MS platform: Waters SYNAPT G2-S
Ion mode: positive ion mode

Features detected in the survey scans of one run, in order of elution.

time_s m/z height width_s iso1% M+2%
535 295.149 1.1e3 15 - -
535 156.065 9.5e2 47 - -
535 236.148 9.1e2 16 - -
535 364.062 7.2e2 12 - -
535 260.087 6.8e2 7 - -
535 206.044 5.8e2 8 - -
535 758.218 5.7e2 47 - -
535 262.135 5.1e2 11 - -
535 259.129 4.0e2 20 - -
535 133.061 3.7e2 22 - -
536 182.080 1.2e3 6 - -
536 256.080 3.9e2 9 - -
536 438.078 3.6e2 7 - -
537 332.144 1.1e3 4 - -
537 358.112 1.1e3 5 - -
537 158.128 1.0e3 16 - -
537 289.151 4.9e2 31 - -
538 255.133 1.6e3 17 18 -
538 328.124 5.1e2 8 - -
539 287.134 1.9e3 5 - -
539 458.127 6.1e2 10 29 -
539 218.081 5.7e2 4 - -
539 172.108 4.6e2 16 - -
539 327.054 4.0e2 4 - -
540 347.156 1.3e3 4 - -
540 116.070 9.9e2 17 - -
540 236.091 6.2e2 6 - -
540 247.105 4.0e2 7 - -
541 298.096 1.3e3 10 - -
541 262.103 7.7e2 4 - -
541 136.062 4.8e2 13 - -
541 158.092 4.1e2 13 - -
541 110.060 3.8e2 21 - -
541 349.160 3.6e2 6 - -
542 180.101 1.2e3 8 18 -
542 319.124 5.3e2 11 - -
542 231.062 4.1e2 7 - -
542 251.095 4.0e2 12 - -
543 672.190 5.0e2 4 - -
544 180.088 1.9e3 6 - -
